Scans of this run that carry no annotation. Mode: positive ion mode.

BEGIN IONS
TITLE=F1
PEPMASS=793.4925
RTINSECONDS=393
158.9663 83
184.0758 203
185.0830 62
217.0798 58
351.9717 49
357.1863 51
482.2263 51
524.2675 60
643.4280 71
677.1579 58
689.4495 60
747.4915 141
753.7302 60
780.3259 62
789.5305 128
790.5550 81
791.4733 73
793.4946 999
END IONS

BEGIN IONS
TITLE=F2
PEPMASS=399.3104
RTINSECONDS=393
86.0320 73
95.0847 51
124.1231 46
151.0125 67
155.1474 69
182.0865 51
223.0326 46
274.8798 73
294.3291 46
325.2097 44
329.6996 48
340.3560 51
341.2762 39
382.0285 101
388.2516 67
393.6942 39
397.2790 78
399.3124 999
END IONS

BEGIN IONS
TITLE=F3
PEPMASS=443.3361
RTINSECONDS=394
80.9447 63
88.0473 55
142.0569 60
165.0943 152
166.0999 43
167.0067 43
187.1017 79
191.9979 46
239.1620 60
287.0442 39
299.2273 51
338.6702 41
344.4190 43
364.9854 84
386.9047 60
417.1595 51
422.0507 55
443.3371 999
END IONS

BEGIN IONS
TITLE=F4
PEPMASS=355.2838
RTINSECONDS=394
75.0182 102
124.0793 115
137.1335 88
184.0801 88
195.2059 85
216.9774 78
218.1675 78
223.1383 105
230.1166 115
230.1394 78
266.2502 78
270.9446 85
295.0136 75
309.0416 102
331.3016 261
337.2213 91
353.2561 98
355.2800 999
END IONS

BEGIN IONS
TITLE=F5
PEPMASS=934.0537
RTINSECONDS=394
126.0548 196
138.0568 384
144.0650 275
186.0775 291
187.0850 87
204.0867 999
206.0958 93
282.2769 370
283.2820 128
350.1515 144
366.1405 359
512.2052 169
664.6306 163
665.6382 133
682.5694 120
682.6323 201
683.6292 207
715.3053 133
END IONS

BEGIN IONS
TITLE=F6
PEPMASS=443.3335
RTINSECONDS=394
84.0820 77
85.0273 58
90.9722 53
117.0882 48
157.0063 70
162.9423 60
190.0064 55
246.9219 46
248.1096 96
251.9808 65
285.1848 46
297.0919 46
339.9651 48
341.2000 50
359.0911 41
374.1753 53
417.2159 50
443.3354 999
END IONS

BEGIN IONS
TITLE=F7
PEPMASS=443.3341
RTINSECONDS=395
80.9468 54
126.0650 48
134.0107 52
153.1312 52
156.9528 44
166.0984 57
171.0323 46
187.0612 46
204.1801 48
242.7552 54
264.9806 76
294.0537 50
315.9810 50
392.9903 54
393.8403 46
425.1915 44
430.2396 68
443.3335 999
END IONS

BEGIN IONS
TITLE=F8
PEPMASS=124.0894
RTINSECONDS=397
79.0494 25
83.0595 35
84.0442 25
84.0646 17
107.0616 48
108.1305 29
124.0872 999
END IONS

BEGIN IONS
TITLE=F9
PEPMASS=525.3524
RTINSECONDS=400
106.0532 86
109.1004 106
153.0304 83
155.0111 92
195.0052 106
258.1034 89
303.2033 97
327.2141 220
339.2798 135
341.3060 790
342.3109 521
343.3088 103
354.2975 157
421.2389 86
421.2813 149
509.4130 97
511.4405 100
525.3560 999
END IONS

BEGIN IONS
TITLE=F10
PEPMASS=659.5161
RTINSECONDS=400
89.0589 999
120.9627 252
133.0869 528
152.0157 219
168.9874 227
177.1113 520
220.7697 203
237.9631 276
256.2260 260
266.1766 211
278.8647 203
413.8808 236
459.2859 406
545.3653 236
616.7969 373
641.4897 219
657.1753 276
657.3783 236
END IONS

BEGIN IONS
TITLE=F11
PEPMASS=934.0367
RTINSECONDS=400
126.0546 213
138.0554 171
144.0667 98
168.0662 225
186.0772 252
204.0866 999
205.0911 121
207.2171 75
282.2605 90
299.1414 73
350.1452 194
366.1435 281
512.1941 173
513.2303 90
664.6246 161
682.6362 417
683.6414 169
862.3395 96
END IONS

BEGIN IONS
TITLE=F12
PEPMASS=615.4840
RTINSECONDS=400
89.0631 344
133.0870 204
177.1173 263
178.1159 183
189.0126 177
210.9244 177
247.9430 161
264.2703 166
265.9468 381
307.9854 161
352.9469 231
415.2520 999
416.2662 177
539.9852 161
555.3664 236
556.3830 247
597.4476 166
615.4888 935
END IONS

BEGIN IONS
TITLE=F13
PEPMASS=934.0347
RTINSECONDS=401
168.0680 552
186.0777 314
195.9769 127
204.0884 999
205.0965 151
255.0329 106
350.1473 335
366.1393 462
512.2042 296
659.2633 100
664.6274 362
665.6104 136
682.6366 649
683.6375 235
715.2741 166
844.6827 100
861.3273 238
910.2378 112
END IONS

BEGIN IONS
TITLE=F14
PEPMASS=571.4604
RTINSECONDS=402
133.0849 149
153.1067 80
162.0795 98
177.0839 98
311.0695 103
337.4077 82
371.1848 80
371.2271 999
372.2280 187
390.0817 74
497.5395 116
499.9925 95
534.3469 80
537.1373 77
553.4349 195
554.4214 74
569.3323 108
571.4637 311
END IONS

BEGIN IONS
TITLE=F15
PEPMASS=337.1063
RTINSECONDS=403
94.0654 37
177.0181 27
184.0749 101
208.1129 39
254.1329 34
266.8987 27
275.1501 31
277.1366 26
279.1090 27
318.0682 39
323.1344 31
325.2257 37
332.2207 31
337.1058 999
END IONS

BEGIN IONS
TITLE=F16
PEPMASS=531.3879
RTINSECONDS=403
81.0676 25
157.0179 22
159.0059 23
171.1135 22
176.9976 27
177.1095 18
195.0016 21
213.0442 18
279.1735 22
295.0869 20
327.2113 20
329.2078 18
365.0828 20
394.9242 18
417.8049 19
428.2212 18
512.3028 18
531.3881 999
END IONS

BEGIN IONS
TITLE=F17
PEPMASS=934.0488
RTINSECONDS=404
90.0540 67
126.0553 118
138.0548 288
144.0670 65
168.0665 126
186.0777 439
204.0895 999
282.2801 90
300.2828 69
350.1453 147
366.1372 133
367.1319 84
512.1901 137
530.9798 71
664.6218 187
682.6379 301
683.6406 174
715.2850 105
END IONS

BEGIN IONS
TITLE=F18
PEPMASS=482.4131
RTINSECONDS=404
89.0579 165
133.0892 101
151.0972 89
169.0400 82
177.1106 275
283.1732 999
284.1761 287
299.2582 171
313.2752 89
341.2801 113
341.3099 147
393.0926 89
440.7851 86
464.3087 89
465.3027 131
465.3804 324
466.4010 180
480.3550 122
END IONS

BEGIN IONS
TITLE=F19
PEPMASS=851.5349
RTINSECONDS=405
87.0387 61
131.0111 48
204.0868 82
231.2900 58
269.0822 48
382.9839 52
471.1957 48
506.8712 54
601.0884 56
656.6264 67
659.8093 46
683.1456 48
780.4462 77
805.5389 245
822.0662 54
843.1179 58
848.3134 50
851.5317 999
END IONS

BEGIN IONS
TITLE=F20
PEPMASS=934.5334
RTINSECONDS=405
126.0572 127
138.0541 162
140.0690 216
144.0639 130
168.0676 254
186.0789 507
204.0863 999
264.2670 155
350.1402 111
351.9916 358
366.1404 400
512.2085 184
513.1875 108
658.2347 117
664.6405 181
682.5181 111
682.6374 580
683.6429 174
END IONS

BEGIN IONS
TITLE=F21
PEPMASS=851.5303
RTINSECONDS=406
87.0419 100
115.0770 43
191.0450 53
282.8388 47
378.2674 45
386.0431 59
411.1579 49
689.4404 66
745.3754 49
805.5207 106
806.4713 51
806.5463 113
808.5529 45
811.0204 61
847.6085 53
848.5696 53
849.4186 45
851.5286 999
END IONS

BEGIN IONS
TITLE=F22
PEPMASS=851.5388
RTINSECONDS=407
104.1091 61
147.1032 74
163.0266 71
204.0844 103
205.1330 63
206.1962 66
347.1871 79
350.9457 74
458.8329 63
488.0852 63
532.2894 61
610.8013 85
708.2759 63
805.5384 106
847.5752 61
848.5757 77
849.5694 108
851.5399 999
END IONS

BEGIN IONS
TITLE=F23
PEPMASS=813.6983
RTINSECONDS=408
95.0503 36
125.0003 50
184.0741 999
185.0739 92
552.5433 31
811.6566 41
811.7236 31
END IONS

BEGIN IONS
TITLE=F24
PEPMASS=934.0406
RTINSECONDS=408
138.0543 264
144.0640 170
168.0647 108
186.0784 151
187.0762 76
204.0863 999
225.0908 79
282.2803 227
350.1414 127
366.1447 193
367.1341 98
512.1935 160
664.6297 121
665.6319 113
682.6364 349
683.6459 111
715.2730 127
861.3256 127
END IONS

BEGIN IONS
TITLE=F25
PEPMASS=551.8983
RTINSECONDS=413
117.0932 934
135.1198 557
157.1206 491
186.1124 508
192.0043 459
215.1479 966
270.7721 426
389.2594 508
426.9992 655
427.8459 426
543.8860 753
546.1702 459
547.0221 737
548.4987 426
549.2999 999
549.3304 672
549.3734 426
549.4089 753
END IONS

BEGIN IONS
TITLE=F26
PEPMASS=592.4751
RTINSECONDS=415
90.9769 63
104.1038 346
184.0724 199
195.9738 88
216.9001 66
236.2356 58
250.9059 63
274.0847 61
282.2799 139
307.9198 61
426.3217 139
427.8822 61
501.9475 58
577.2858 88
588.8232 81
589.3712 71
590.4316 61
592.4705 999
END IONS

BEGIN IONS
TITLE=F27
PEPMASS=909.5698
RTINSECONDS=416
127.0354 461
204.0955 519
263.2410 596
264.2635 750
478.9608 538
530.3765 442
537.1973 519
569.2896 634
642.1682 461
779.9719 481
813.1153 442
858.1926 711
863.5703 884
864.5735 654
885.1079 750
905.6162 999
906.6190 634
907.2260 596
END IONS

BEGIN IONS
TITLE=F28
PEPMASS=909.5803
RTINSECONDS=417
87.0427 280
88.0528 92
127.0655 72
204.0813 98
297.9359 79
329.8994 63
519.2589 61
542.2668 74
549.3386 81
552.8519 79
594.8727 81
810.6583 63
838.6949 66
863.5806 168
864.5853 151
906.6298 98
907.9611 77
909.5804 999
END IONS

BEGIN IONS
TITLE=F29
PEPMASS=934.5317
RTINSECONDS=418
138.0575 192
144.0657 92
145.0654 96
168.0645 238
186.0768 144
204.0869 999
264.2713 144
270.2819 87
301.2975 94
350.1436 115
366.1388 387
512.2176 101
646.6292 82
664.6427 99
682.6309 390
683.6351 270
715.2892 117
826.7055 85
END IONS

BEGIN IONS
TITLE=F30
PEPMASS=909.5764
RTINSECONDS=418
87.0420 52
108.0824 51
120.9916 45
126.0281 43
140.0671 45
168.0653 52
173.0154 56
181.1099 49
186.0809 78
283.2606 43
350.1524 52
366.1705 56
558.3409 51
654.6413 45
805.5298 51
863.5831 172
906.6694 61
909.5698 999
END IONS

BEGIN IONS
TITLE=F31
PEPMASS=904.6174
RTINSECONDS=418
87.0424 350
138.0555 193
146.9979 293
204.0931 157
211.0210 164
244.0914 164
300.9427 185
301.2964 193
343.8797 178
346.2651 285
366.1536 200
389.1834 200
411.1960 185
439.1949 157
658.3408 164
700.5634 171
863.5696 328
904.6285 999
END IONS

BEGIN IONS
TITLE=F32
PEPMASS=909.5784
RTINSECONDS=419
87.0447 121
204.0917 154
217.1903 73
225.0732 76
253.1435 73
278.9554 68
344.2214 73
427.2494 68
511.8529 73
805.5352 106
817.5812 91
844.4342 71
845.0273 68
863.5488 81
863.6143 73
864.5729 109
906.6303 111
909.5695 999
END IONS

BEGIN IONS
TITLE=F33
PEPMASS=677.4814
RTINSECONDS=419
86.0921 44
125.0019 31
184.0741 999
185.0801 91
538.5151 126
539.5154 55
573.3780 41
631.4178 31
635.0151 37
675.4520 46
675.5425 150
677.4886 314
END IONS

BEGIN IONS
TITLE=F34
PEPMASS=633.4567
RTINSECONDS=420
109.0962 75
138.0545 98
154.9931 75
205.9352 119
212.1978 71
255.0215 105
327.6928 98
342.1134 129
364.1438 85
417.2654 78
498.9429 71
529.0840 81
584.6049 75
617.4828 159
624.0936 81
631.4025 125
631.9001 98
633.4608 999
END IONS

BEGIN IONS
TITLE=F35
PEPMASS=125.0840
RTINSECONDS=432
80.0510 54
84.0808 41
125.0855 999
END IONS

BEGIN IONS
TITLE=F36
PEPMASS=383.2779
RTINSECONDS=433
88.0435 116
95.0919 65
167.9978 107
209.0784 65
212.2228 59
237.1037 56
285.0263 68
305.2548 65
326.9391 51
327.9981 51
337.2474 45
373.3320 51
377.0623 65
381.1372 85
381.3441 51
383.2836 999
END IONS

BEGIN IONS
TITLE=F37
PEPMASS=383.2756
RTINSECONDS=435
123.0443 90
161.0664 92
175.1364 60
197.0874 52
214.9873 52
255.1245 52
269.1331 52
324.9550 47
381.1221 155
381.2916 95
381.4465 65
383.2781 999
END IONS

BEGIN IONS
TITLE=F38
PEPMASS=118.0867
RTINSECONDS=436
76.9316 43
118.0865 999
END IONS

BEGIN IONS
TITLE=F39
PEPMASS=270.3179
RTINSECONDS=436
85.1001 188
99.1136 83
123.0819 75
123.1194 77
135.0007 55
148.0827 86
195.1550 77
231.1459 55
232.0135 80
251.2091 58
253.1024 63
270.3194 999
END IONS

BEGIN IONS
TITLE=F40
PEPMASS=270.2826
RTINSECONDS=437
81.0710 232
97.1033 314
113.0993 360
124.0889 418
174.0252 232
183.0249 267
211.0466 290
229.2259 279
231.1295 256
251.2442 232
254.2485 198
270.2846 999
END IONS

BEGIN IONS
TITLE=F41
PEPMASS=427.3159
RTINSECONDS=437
85.0272 626
90.9748 411
109.0805 509
168.0349 626
179.0711 411
179.1014 392
206.9617 392
210.0863 411
210.2332 568
216.9691 431
302.3315 548
305.0078 431
315.1328 568
357.1409 470
371.1539 392
407.6778 587
412.4499 568
425.3229 999
END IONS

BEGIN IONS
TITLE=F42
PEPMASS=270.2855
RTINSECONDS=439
80.9464 92
86.0604 185
102.0839 119
149.0776 174
153.0957 174
193.1197 109
207.1991 125
229.2401 119
231.1189 103
251.2205 147
270.2866 999
END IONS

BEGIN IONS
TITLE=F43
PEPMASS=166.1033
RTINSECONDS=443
81.0442 82
82.0242 64
83.0279 43
83.9036 32
84.0474 43
84.9592 41
108.0634 39
124.0869 999
125.0837 138
129.0944 53
148.0816 55
149.0818 76
151.0522 35
END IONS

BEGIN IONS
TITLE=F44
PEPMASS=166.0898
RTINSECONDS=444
84.0467 177
108.0562 72
124.0865 999
125.0693 102
126.0681 72
151.0143 72
151.0522 66
END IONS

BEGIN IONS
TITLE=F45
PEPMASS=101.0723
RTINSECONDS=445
83.0821 52
101.0709 999
END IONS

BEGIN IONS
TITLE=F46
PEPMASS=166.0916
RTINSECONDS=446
81.0437 58
83.0610 74
84.0426 61
85.0376 93
124.0867 999
125.0646 85
125.0956 66
126.0909 77
148.0899 56
150.0698 143
END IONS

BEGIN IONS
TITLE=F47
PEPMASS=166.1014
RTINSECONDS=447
85.0349 61
107.0610 55
108.0570 59
123.0724 51
124.0880 641
125.0826 51
143.9973 42
147.0898 63
148.0899 218
166.0979 999
END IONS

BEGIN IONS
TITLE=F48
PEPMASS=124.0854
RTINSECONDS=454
79.0563 6
82.0645 8
83.0605 11
84.0804 6
102.9747 6
108.0649 10
115.9640 6
116.9702 7
124.0873 999
END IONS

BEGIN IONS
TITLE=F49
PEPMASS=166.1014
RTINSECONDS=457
80.9473 34
81.0430 33
83.0586 65
84.0432 93
107.0636 50
124.0559 52
124.0884 999
125.0705 121
125.0858 93
126.0332 34
126.1012 71
148.0844 110
166.0983 865
END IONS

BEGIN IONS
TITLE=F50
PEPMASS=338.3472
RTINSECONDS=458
83.0865 527
170.0283 749
184.0740 721
205.2542 805
219.2095 638
221.0188 444
226.2165 999
236.9827 666
264.2651 638
270.2126 777
278.7245 583
295.1786 749
306.3151 832
336.1933 500
END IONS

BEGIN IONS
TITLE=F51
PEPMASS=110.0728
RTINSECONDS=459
87.0055 253
97.0077 515
106.0153 910
110.0718 999
END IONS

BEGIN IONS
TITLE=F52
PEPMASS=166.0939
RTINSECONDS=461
83.0614 125
107.0633 64
109.0001 47
121.0413 54
124.0889 999
125.0781 164
126.0917 44
147.0938 83
150.0158 42
END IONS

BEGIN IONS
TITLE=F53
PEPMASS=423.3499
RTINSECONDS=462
83.0890 73
127.1111 73
155.0131 136
164.9003 68
167.0642 73
168.0308 81
177.1169 89
181.0831 94
184.0574 76
218.8998 136
223.1173 84
226.9689 97
249.0822 84
275.0780 71
389.1109 68
407.3311 73
409.2409 65
423.3496 999
END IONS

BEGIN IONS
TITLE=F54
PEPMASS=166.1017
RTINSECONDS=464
81.0435 39
83.0594 76
107.0115 36
108.9999 42
120.0812 29
124.0417 42
124.0891 625
125.0719 108
125.0894 31
133.0323 31
148.0821 41
150.0665 42
166.0984 999
END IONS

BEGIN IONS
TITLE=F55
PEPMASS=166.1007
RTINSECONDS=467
82.9453 24
122.0707 37
124.0887 553
125.0750 80
126.0139 18
137.0717 24
148.0873 66
149.0714 17
166.1002 999
END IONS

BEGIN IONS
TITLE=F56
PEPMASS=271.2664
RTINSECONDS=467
88.0751 311
111.1094 376
127.0750 376
137.1340 298
187.0897 324
200.1196 337
216.0413 247
230.1421 999
233.0773 233
238.0043 311
254.1868 493
254.2469 273
268.7720 493
END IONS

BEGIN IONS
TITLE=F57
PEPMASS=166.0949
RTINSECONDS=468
83.0620 43
85.0414 43
124.0874 999
125.0709 123
125.0838 96
148.0877 132
150.0665 79
151.0136 41
END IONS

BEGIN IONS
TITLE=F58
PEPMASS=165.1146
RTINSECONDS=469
84.0275 128
85.0307 152
124.0890 999
148.0609 76
148.0888 338
165.1179 395
END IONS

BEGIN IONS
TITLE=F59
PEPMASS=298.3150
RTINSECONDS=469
79.0534 61
85.1025 98
234.0363 83
252.8776 55
253.2636 58
256.2640 49
257.2698 55
258.0897 77
271.1534 55
275.2530 67
298.3139 999
END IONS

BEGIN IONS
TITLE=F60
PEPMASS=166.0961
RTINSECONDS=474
83.0619 43
95.0350 24
107.0597 48
109.0104 32
124.0871 570
125.0730 23
125.0909 79
148.0891 153
166.0995 999
END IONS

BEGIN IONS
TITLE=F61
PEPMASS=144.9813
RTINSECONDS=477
85.0411 66
86.0958 48
87.0156 57
90.9359 57
104.0465 105
117.9609 50
121.9326 39
121.9670 999
131.9639 128
144.9829 338
END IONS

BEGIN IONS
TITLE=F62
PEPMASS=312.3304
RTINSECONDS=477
82.9476 22
83.0858 24
88.0786 72
115.0742 29
123.1057 18
149.0609 39
158.9696 27
185.8928 19
187.1260 18
200.8577 19
208.0829 20
217.1280 22
237.1066 26
242.8407 23
270.2874 56
271.2800 45
289.2485 19
312.3291 999
END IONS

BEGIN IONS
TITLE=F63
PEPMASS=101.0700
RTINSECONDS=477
83.0859 145
89.0344 126
98.0086 81
101.0705 999
END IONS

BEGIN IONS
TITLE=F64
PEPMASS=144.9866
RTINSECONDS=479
104.0469 164
121.9672 999
122.9683 59
123.9615 47
129.0296 67
131.9625 108
144.9826 196
END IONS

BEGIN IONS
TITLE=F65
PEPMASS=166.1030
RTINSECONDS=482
83.0649 47
123.0976 46
124.0611 46
124.0878 999
125.0854 149
148.0993 34
149.0723 31
166.1008 862
END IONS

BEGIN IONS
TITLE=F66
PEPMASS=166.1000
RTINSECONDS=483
83.0582 45
84.0438 95
86.0610 23
102.0581 19
121.0762 19
122.0848 32
123.0466 35
124.0874 558
125.0689 77
125.0933 63
126.0748 33
148.0914 108
149.9247 35
166.1005 999
END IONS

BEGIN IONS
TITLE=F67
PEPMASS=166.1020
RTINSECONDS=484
81.0444 28
84.0478 51
107.0593 65
124.0882 813
125.0876 33
126.0766 60
126.1158 26
137.0793 28
148.0888 84
149.0856 30
166.0997 999
END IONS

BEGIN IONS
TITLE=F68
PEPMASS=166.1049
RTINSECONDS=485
80.9480 35
83.0620 45
84.0450 50
124.0893 999
125.0895 62
131.8268 38
END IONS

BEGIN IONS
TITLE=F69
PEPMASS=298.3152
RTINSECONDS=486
80.9470 58
104.9563 101
116.1121 104
123.1231 62
146.9998 71
174.1018 81
181.0860 104
183.0647 88
184.8923 328
192.8752 65
194.1019 65
223.1188 71
242.8538 88
249.0960 71
254.1434 58
278.2443 75
281.0046 62
298.3125 999
END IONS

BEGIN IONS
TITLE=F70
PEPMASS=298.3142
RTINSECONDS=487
83.0497 16
83.0818 26
85.0995 20
112.1083 19
123.1169 18
161.0175 15
181.0871 26
183.1017 19
184.8931 123
187.0075 15
189.0794 13
222.1074 29
233.0360 13
256.0895 13
256.1544 15
281.1996 14
283.1379 20
298.3136 999
END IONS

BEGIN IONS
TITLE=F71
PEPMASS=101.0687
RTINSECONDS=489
83.0861 132
84.0900 60
97.0306 45
98.0125 41
101.0717 999
END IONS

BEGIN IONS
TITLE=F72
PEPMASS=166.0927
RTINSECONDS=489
95.0446 49
123.0943 41
124.0877 999
125.0709 79
126.0906 44
148.0875 84
END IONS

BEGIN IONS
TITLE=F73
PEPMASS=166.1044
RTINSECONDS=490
79.0581 48
80.9483 34
124.0876 748
125.0865 118
125.9588 32
142.9688 28
148.0863 105
149.0907 28
166.1009 999
END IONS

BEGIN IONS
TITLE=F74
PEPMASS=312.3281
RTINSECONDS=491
90.9780 54
123.0433 121
137.0996 73
144.0009 108
147.0085 73
149.0612 92
151.0714 83
163.9081 76
168.0392 80
181.0661 57
183.0633 102
184.8922 54
200.8650 64
201.1286 111
224.1280 57
270.2756 210
272.9826 86
312.3299 999
END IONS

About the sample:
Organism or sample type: Homo sapiens
Instrument: impact
Preparation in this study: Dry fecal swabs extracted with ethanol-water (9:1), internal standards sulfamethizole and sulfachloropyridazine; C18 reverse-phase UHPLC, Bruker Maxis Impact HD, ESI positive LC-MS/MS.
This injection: clinical group: healthy; extract: ethanol-water (9:1); method: C18 reverse phase, ESI positive, Maxis Impact HD; material: feces; time: day 18
Data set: Malawi Legume Study
